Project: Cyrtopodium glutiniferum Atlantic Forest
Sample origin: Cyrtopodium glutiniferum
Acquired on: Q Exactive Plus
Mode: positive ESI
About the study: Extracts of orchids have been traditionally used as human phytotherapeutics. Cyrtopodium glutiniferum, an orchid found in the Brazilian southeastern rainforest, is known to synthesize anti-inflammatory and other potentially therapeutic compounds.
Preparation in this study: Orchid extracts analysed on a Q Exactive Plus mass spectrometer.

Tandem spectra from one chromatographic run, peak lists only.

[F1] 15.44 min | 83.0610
strong (>30%): 83.0611
medium (5-30%): 55.0552 56.0504

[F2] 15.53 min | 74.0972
strong (>30%): 74.0973
medium (5-30%): 56.0504
weak (<5%): 57.0344 57.0456 57.0536 58.0296

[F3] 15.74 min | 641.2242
strong (>30%): 167.0704 181.0499 641.2203
medium (5-30%): 145.0655 173.0600 205.0860 564.0689

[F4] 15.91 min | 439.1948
strong (>30%): 335.2205 378.2626 422.2529 439.1908
medium (5-30%): 59.0500 115.0759 243.0496 353.2307
weak (<5%): 70.0657 84.0813 93.0707 117.0918 128.0324 334.2354

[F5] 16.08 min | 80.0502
strong (>30%): 53.0395 80.0503
medium (5-30%): 53.0032 54.0347
weak (<5%): 51.0238 53.9983 65.0394

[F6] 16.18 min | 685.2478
strong (>30%): 107.0497 355.1369 685.2462
medium (5-30%): 247.0574 353.2310 354.2346 355.2375 581.2906 599.3038 624.3349
weak (<5%): 137.0599 284.1469 341.3858 406.2582

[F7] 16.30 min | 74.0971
strong (>30%): 74.0973
medium (5-30%): 56.0504
weak (<5%): 57.0345 57.0456 57.0537 58.0296

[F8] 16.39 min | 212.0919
strong (>30%): 81.0708 88.0764 91.0549 98.0608 194.0816 212.0943
medium (5-30%): 67.0552 81.0341 83.0862 107.0862 138.0916 152.0708 177.1029 195.1132

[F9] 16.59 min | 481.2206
strong (>30%): 481.2243
weak (<5%): 64.9645 335.2225 350.1190 353.2316 456.1820

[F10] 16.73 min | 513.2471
strong (>30%): 513.2527
medium (5-30%): 351.2171
weak (<5%): 204.0720 350.4227 423.2681 511.1096

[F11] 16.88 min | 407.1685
strong (>30%): 407.1672
weak (<5%): 71.9297 73.8771 81.0705 85.0654 97.0650 106.0930 166.0867

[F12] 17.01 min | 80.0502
strong (>30%): 53.0395 80.0502
medium (5-30%): 54.0348
weak (<5%): 51.0238 53.0030 53.9984

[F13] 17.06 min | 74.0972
strong (>30%): 74.0973
medium (5-30%): 56.0504
weak (<5%): 57.0344 57.0456 57.0537 58.0296

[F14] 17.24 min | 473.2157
strong (>30%): 473.2141
medium (5-30%): 311.1629
weak (<5%): 88.1161 120.0649 123.0423 129.0317 179.1571 185.0422 203.0529 302.8463 311.2185 312.1679 395.8294 430.2187

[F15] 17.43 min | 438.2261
strong (>30%): 438.2258
medium (5-30%): 137.0600
weak (<5%): 52.9238 161.8772 171.1169 260.1166 270.1140 353.2291 381.1516

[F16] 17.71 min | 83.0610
strong (>30%): 83.0612
medium (5-30%): 55.0553 56.0505

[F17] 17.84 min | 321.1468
strong (>30%): 321.1452
weak (<5%): 54.0657 81.0705 93.0706 109.1015 131.0852 191.2244 247.1633 303.2306

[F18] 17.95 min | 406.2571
strong (>30%): 406.2579
medium (5-30%): 335.2198
weak (<5%): 112.0375 122.0982 207.1225 227.9868 252.9168 278.9932 293.7649 316.2250 317.2108 318.2120 336.2242 388.2469

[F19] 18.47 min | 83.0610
strong (>30%): 83.0611
medium (5-30%): 55.0551 56.0504
weak (<5%): 51.9286

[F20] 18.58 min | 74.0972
strong (>30%): 74.0972
medium (5-30%): 56.0504
weak (<5%): 57.0344 57.0456 58.0296

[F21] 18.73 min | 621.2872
strong (>30%): 521.2712 522.2755 621.2864
medium (5-30%): 104.9928 359.2188
weak (<5%): 62.9826 149.8212 297.2430 315.2535 341.2072 360.2217 380.1036 401.2298 503.2633

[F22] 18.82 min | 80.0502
strong (>30%): 53.0395 80.0502
medium (5-30%): 54.0347
weak (<5%): 51.0238 53.0031 53.9983

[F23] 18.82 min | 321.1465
strong (>30%): 321.1451
medium (5-30%): 72.0816 81.0705 82.9455
weak (<5%): 80.0505 95.0861 281.0765 303.2305

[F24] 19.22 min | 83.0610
strong (>30%): 83.0611
medium (5-30%): 55.0551 56.0504
weak (<5%): 57.0289

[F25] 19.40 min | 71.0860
strong (>30%): 55.0552 57.0582
weak (<5%): 50.7964 56.0505 68.9822

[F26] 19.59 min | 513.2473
strong (>30%): 513.2484
weak (<5%): 86.8667 93.9951 401.1632

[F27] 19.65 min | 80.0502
strong (>30%): 53.0395 80.0503
medium (5-30%): 54.0348
weak (<5%): 51.0238 53.0031 53.9983

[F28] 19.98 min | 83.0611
strong (>30%): 83.0611
medium (5-30%): 55.0550 56.0503
weak (<5%): 52.0054

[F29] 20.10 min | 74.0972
strong (>30%): 74.0972
medium (5-30%): 56.0504
weak (<5%): 57.0344 57.0456 58.0297

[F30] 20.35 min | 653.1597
strong (>30%): 653.1608
medium (5-30%): 253.0871 312.0704 535.1094 551.1402 552.1472 578.1462 622.1422 623.1459
weak (<5%): 93.0353 310.0528 549.1290 550.1246 579.1484
